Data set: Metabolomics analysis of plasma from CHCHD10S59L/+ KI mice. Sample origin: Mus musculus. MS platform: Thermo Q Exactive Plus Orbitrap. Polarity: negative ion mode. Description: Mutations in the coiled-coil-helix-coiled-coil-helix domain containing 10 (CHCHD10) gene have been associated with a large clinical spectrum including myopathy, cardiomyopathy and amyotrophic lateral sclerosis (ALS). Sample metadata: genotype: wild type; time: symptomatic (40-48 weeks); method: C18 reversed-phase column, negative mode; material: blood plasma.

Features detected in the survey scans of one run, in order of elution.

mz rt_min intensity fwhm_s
582.343 12.19 9.0e5 4
379.211 12.19 3.2e5 4
650.330 12.19 1.8e5 4
357.229 12.19 8.8e5 4
255.197 12.19 7.6e5 6
201.113 12.19 2.0e5 5
301.239 12.20 4.5e5 6
243.197 12.20 2.5e5 3
377.195 12.20 4.1e5 4
445.183 12.20 1.8e5 4
415.271 12.21 4.0e5 8
337.200 12.21 1.8e5 4
257.212 12.22 1.0e6 5
269.213 12.22 1.0e6 6
325.200 12.22 1.8e5 4
447.162 12.22 4.3e5 3
457.333 12.24 4.3e5 3
242.184 12.24 2.3e5 4
171.102 12.25 4.6e5 15
117.918 12.26 8.0e5 2
606.342 12.26 4.4e5 4
396.891 12.26 3.4e5 45
554.311 12.26 2.1e5 5
194.924 12.26 2.0e5 76
192.928 12.26 5.0e5 138
441.250 12.26 3.2e5 9
298.157 12.27 3.7e5 51
365.141 12.27 2.2e5 50
146.960 12.28 6.3e5 48
243.947 12.28 1.9e5 110
256.192 12.29 3.3e5 3
249.032 12.29 1.9e5 9
117.918 12.29 9.3e5 4
361.200 12.29 1.9e5 4
293.213 12.30 9.3e5 5
403.211 12.30 5.6e5 3
291.197 12.30 4.7e5 4
229.181 12.30 3.8e5 4
359.224 12.30 6.1e5 3
471.198 12.30 2.3e5 3
357.208 12.31 1.7e5 3
158.978 12.32 8.4e5 141
371.244 12.33 8.4e5 6
132.922 12.33 7.8e5 11
357.229 12.34 6.7e5 3
295.228 12.34 4.4e5 3
118.926 12.34 3.2e5 8
379.211 12.34 2.1e5 4
393.227 12.34 1.8e5 7
301.239 12.35 4.4e5 3
340.250 12.36 4.8e5 5
215.165 12.36 2.4e5 13
512.269 12.37 9.7e5 6
117.918 12.37 9.1e5 2
383.242 12.37 4.8e5 3
525.321 12.37 3.3e5 3
118.926 12.37 3.1e5 3
503.339 12.38 3.2e5 3
457.333 12.38 7.6e5 3
393.250 12.38 5.1e5 3
255.197 12.38 2.9e5 6
132.867 12.38 2.4e5 30
269.155 12.38 2.1e5 3
508.877 12.39 2.3e5 43
593.308 12.39 1.8e5 3
286.211 12.40 7.2e5 3
344.281 12.40 5.2e5 4
337.239 12.40 3.4e5 7
581.233 12.40 2.9e5 3
381.169 12.40 2.1e5 2
375.177 12.40 2.8e5 3
330.221 12.40 2.1e5 5
307.190 12.41 1.0e6 3
513.245 12.41 6.8e5 3
313.182 12.41 3.7e5 3
423.276 12.41 2.7e5 3
100.925 12.41 3.1e5 84
114.989 12.41 1.7e5 5
310.239 12.42 2.3e5 4
337.200 12.42 2.3e5 6
238.932 12.42 2.2e5 50
117.918 12.44 9.5e5 5
291.161 12.44 5.7e5 5
323.223 12.44 3.2e5 5
118.926 12.44 2.9e5 3
453.188 12.44 6.2e5 3
555.216 12.44 4.1e5 3
521.175 12.44 2.5e5 3
118.926 12.46 2.7e5 1
328.904 12.46 3.6e5 113
267.197 12.47 4.9e5 5
405.229 12.47 1.8e5 3
309.102 12.48 2.3e5 13
483.306 12.49 2.6e5 3
554.311 12.49 2.2e5 5
249.964 12.49 2.0e5 67
389.271 12.50 2.8e5 3
369.229 12.50 1.7e5 3
312.255 12.50 3.4e5 3
339.216 12.50 5.5e5 7
340.250 12.50 1.7e5 3
393.227 12.51 7.5e5 3
501.301 12.51 2.7e5 2
294.954 12.51 2.4e5 45
461.214 12.51 2.2e5 3
304.915 12.51 4.9e5 95
445.150 12.51 4.7e5 24
118.926 12.51 2.9e5 3
513.137 12.51 2.5e5 14
419.256 12.51 2.5e5 10
443.302 12.51 1.9e5 11
117.918 12.54 9.3e5 4
407.204 12.55 2.4e5 6
718.248 12.55 2.3e5 7
243.160 12.55 1.9e5 3
281.213 12.55 2.5e5 3
311.180 12.55 2.1e5 21
255.197 12.55 2.1e5 4
650.261 12.56 4.8e5 6
431.203 12.56 9.5e5 4
339.255 12.56 1.7e5 3
499.191 12.57 3.4e5 4
425.187 12.57 2.3e5 3
493.174 12.57 1.9e5 3
333.208 12.57 1.8e5 3
583.346 12.57 1.7e5 10
267.197 12.58 9.8e5 3
297.207 12.58 3.4e5 3
337.239 12.58 4.3e5 4
567.179 12.58 1.9e5 3
385.260 12.59 8.8e5 3
423.171 12.59 1.7e5 8
582.342 12.59 6.2e5 7
378.166 12.59 2.6e5 21
335.185 12.59 2.1e5 3
407.242 12.59 2.1e5 4
117.918 12.60 1.1e6 4
114.989 12.60 1.8e5 12
512.299 12.61 2.5e5 5
373.224 12.61 2.0e5 3
355.250 12.62 2.3e5 4
335.060 12.62 9.6e5 13
337.200 12.63 1.8e5 3
261.044 12.63 1.8e5 28
429.188 12.64 4.1e5 8
497.175 12.64 2.2e5 2
117.918 12.65 1.1e6 2
317.213 12.67 5.1e5 3
498.290 12.67 4.0e5 6
118.926 12.67 3.4e5 14
279.128 12.67 2.6e5 18
304.084 12.67 3.3e5 11
113.988 12.67 5.6e5 161
311.185 12.67 3.9e5 3
545.277 12.67 3.0e5 4
339.216 12.68 2.9e5 3
341.213 12.69 3.6e5 3
315.254 12.69 3.5e5 4
333.205 12.69 3.9e5 3
576.865 12.69 1.9e5 44
469.365 12.70 5.2e5 3
483.381 12.71 1.8e5 6
437.292 12.71 4.1e5 3
588.899 12.71 3.6e5 30
580.257 12.71 2.2e5 8
582.882 12.72 4.2e5 43
650.869 12.72 2.6e5 36
306.920 12.72 2.5e5 18
362.942 12.72 2.4e5 47
146.997 12.72 1.9e5 7
372.902 12.72 2.9e5 46
283.228 12.73 3.2e5 18
344.281 12.74 1.7e5 2
321.205 12.74 3.0e5 3
269.213 12.75 9.4e5 4
315.057 12.75 6.2e5 3
473.187 12.75 1.8e5 3
479.204 12.76 7.4e5 3
403.181 12.76 1.7e5 4
377.187 12.76 5.9e5 3
685.446 12.76 4.4e5 2
729.434 12.76 4.2e5 2
659.166 12.76 2.9e5 4
653.149 12.76 2.8e5 3
663.463 12.76 2.5e5 2
325.218 12.76 2.2e5 3
473.162 12.76 1.9e5 3
464.151 12.76 1.9e5 3
639.464 12.77 7.4e5 2
517.174 12.77 7.1e5 3
585.162 12.77 4.7e5 3
355.205 12.77 3.9e5 2
547.191 12.77 3.0e5 3
117.918 12.77 1.0e6 1
449.187 12.77 9.3e5 3
419.154 12.77 7.6e5 2
591.179 12.77 6.7e5 4
301.218 12.77 6.5e5 3
620.293 12.77 3.2e5 27
402.151 12.77 3.1e5 2
459.146 12.77 3.0e5 3
721.137 12.77 1.9e5 3
730.437 12.78 2.2e5 2
379.184 12.78 2.0e5 3
255.197 12.79 3.5e5 3
373.177 12.79 1.9e5 4
305.189 12.79 3.7e5 3
421.272 12.79 1.7e5 9
595.249 12.80 2.1e5 3
117.918 12.81 1.0e6 3
619.290 12.81 9.1e5 34
527.261 12.81 4.0e5 3
347.172 12.81 1.7e5 2
481.366 12.82 3.6e5 3
229.181 12.82 2.2e5 16
311.202 12.82 1.9e5 2
385.260 12.82 6.6e5 3
281.143 12.83 4.5e5 11
580.288 12.83 4.2e5 6
279.001 12.83 2.9e5 7
568.363 12.83 1.9e5 30
277.004 12.83 4.0e5 6
539.320 12.84 2.9e5 7
648.276 12.84 1.9e5 4
118.926 12.85 3.4e5 5
397.113 12.87 2.6e5 3
117.918 12.87 1.1e6 2
455.317 12.87 8.6e5 5
433.219 12.87 4.0e5 4
431.203 12.87 3.7e5 5
380.109 12.87 3.5e5 3
523.305 12.87 2.9e5 2
264.161 12.87 1.7e5 9
501.207 12.87 1.7e5 5
365.231 12.87 8.3e5 6
178.948 12.87 2.9e5 139
561.271 12.87 2.6e5 2
501.323 12.87 2.1e5 4
606.304 12.87 1.9e5 7
315.255 12.87 1.7e5 7
314.234 12.88 1.9e5 3
209.094 12.89 2.1e5 11
363.216 12.89 9.3e5 5
299.096 12.90 4.1e5 3
117.918 12.91 1.1e6 2
285.244 12.91 6.1e5 4
328.099 12.91 2.0e5 4
475.307 12.91 5.5e5 2
429.302 12.91 5.2e5 3
497.290 12.91 2.5e5 2
556.327 12.92 7.3e5 6
332.116 12.93 4.0e5 7
413.232 12.93 2.6e5 3
260.917 12.93 2.4e5 29
339.216 12.93 2.0e5 3
269.213 12.93 1.0e6 3
389.232 12.93 6.2e5 3
337.200 12.93 2.4e5 3
457.220 12.93 2.1e5 2
146.960 12.94 5.6e5 30
185.118 12.94 3.9e5 17
235.170 12.94 1.8e5 3
595.290 12.95 2.9e5 29
378.242 12.95 2.3e5 9
654.304 12.95 6.4e5 6
483.381 12.95 5.4e5 4
118.926 12.95 4.0e5 5
540.333 12.95 2.8e5 13
722.291 12.95 2.2e5 6
268.869 12.95 1.7e5 24
399.276 12.96 5.1e5 3
293.213 12.96 3.2e5 6
656.886 12.96 1.7e5 28
226.966 12.97 4.2e5 125
630.304 12.97 4.2e5 7
446.907 12.98 8.9e5 30
440.890 12.98 3.3e5 29
698.292 12.98 1.7e5 6
385.260 12.98 3.0e5 3
175.959 12.99 4.6e5 139
520.911 13.00 5.0e5 30
321.148 13.00 2.9e5 13
118.926 13.01 3.4e5 2
283.228 13.01 2.1e5 5
452.924 13.01 8.0e5 29
514.894 13.01 6.3e5 30
184.915 13.01 3.3e5 30
317.952 13.01 2.1e5 21
508.877 13.02 3.0e5 19
576.865 13.02 1.9e5 29
114.989 13.04 2.2e5 32
343.228 13.04 6.1e5 3
317.213 13.04 4.0e5 3
90.932 13.04 3.4e5 20
279.164 13.04 2.6e5 26
325.200 13.05 2.1e5 3
524.279 13.05 1.7e5 3
674.291 13.06 7.5e5 7
607.307 13.06 5.7e5 7
284.224 13.06 3.7e5 3
238.932 13.06 2.1e5 30
478.295 13.06 1.9e5 7
668.274 13.06 1.8e5 7
528.287 13.08 1.8e5 8
345.244 13.08 8.1e5 3
540.322 13.08 5.3e5 6
489.176 13.08 2.8e5 18
421.189 13.08 8.5e5 26
321.244 13.08 7.0e5 3
335.221 13.08 6.6e5 3
742.279 13.08 3.4e5 8
403.208 13.08 2.2e5 3
298.247 13.08 2.2e5 6
355.197 13.09 2.9e5 24
114.933 13.10 6.4e5 59
146.960 13.10 5.3e5 10
271.228 13.11 5.3e5 6
97.930 13.11 1.9e5 12
680.319 13.13 4.7e5 6
118.926 13.13 4.2e5 18
561.271 13.13 2.0e5 3
633.323 13.14 7.0e5 6
279.128 13.14 1.7e5 9
700.307 13.15 8.8e5 6
768.295 13.15 3.7e5 5
554.303 13.15 2.8e5 6
421.258 13.16 3.4e5 3
748.307 13.16 2.0e5 5
836.282 13.16 1.9e5 4
724.307 13.16 2.7e5 5
132.867 13.16 2.3e5 15
504.310 13.16 2.2e5 6
657.323 13.16 2.1e5 6
694.290 13.16 1.8e5 6
634.325 13.16 1.8e5 5
337.200 13.16 2.8e5 3
323.260 13.17 1.7e5 4
243.197 13.17 3.7e5 16
341.213 13.17 3.2e5 3
367.247 13.18 2.9e5 4
145.923 13.19 2.6e5 32
100.925 13.20 4.5e5 47
114.989 13.20 1.9e5 3
592.267 13.20 2.3e5 3
477.283 13.20 2.1e5 4
146.960 13.21 4.9e5 7
249.186 13.21 2.3e5 2
568.267 13.21 1.9e5 3
580.341 13.21 1.7e5 3
476.279 13.22 8.8e5 3
128.949 13.22 4.1e5 46
333.221 13.22 5.5e5 6
594.304 13.23 2.7e5 6
273.187 13.23 2.0e5 3
401.208 13.23 1.9e5 2
342.873 13.23 1.7e5 8
413.292 13.23 5.1e5 3
443.350 13.23 4.7e5 3
457.333 13.23 4.2e5 3
193.090 13.23 2.7e5 8
133.923 13.23 2.4e5 5
465.215 13.24 3.2e5 13
249.150 13.24 2.1e5 4
363.216 13.24 2.0e5 3
342.172 13.24 8.0e5 3
407.281 13.24 6.8e5 3
498.291 13.24 5.2e5 6
198.931 13.24 3.7e5 30
114.989 13.25 1.7e5 1
347.260 13.25 9.8e5 3
499.294 13.25 1.8e5 5
415.248 13.25 1.7e5 2
698.390 13.26 2.0e5 4
114.933 13.26 7.3e5 16
100.925 13.26 4.0e5 5
712.406 13.26 3.4e5 4
325.170 13.26 1.8e5 9
209.085 13.28 2.2e5 11
748.307 13.28 8.0e5 3
816.295 13.28 3.2e5 3
602.303 13.28 3.1e5 5
684.262 13.28 2.3e5 4
698.278 13.28 1.9e5 5
786.278 13.28 1.7e5 3
724.307 13.28 7.9e5 7
351.203 13.29 4.5e5 3
552.309 13.29 3.4e5 5
792.295 13.29 2.3e5 8
224.185 13.29 2.1e5 11
115.907 13.29 1.9e5 2
444.974 13.29 1.9e5 4
503.340 13.30 2.0e5 4
379.235 13.31 4.9e5 13
660.262 13.31 2.2e5 6
313.112 13.31 2.2e5 3
342.114 13.31 1.8e5 2
523.430 13.31 1.7e5 7
398.230 13.32 5.8e5 28
718.292 13.32 2.0e5 7
360.276 13.32 1.7e5 2
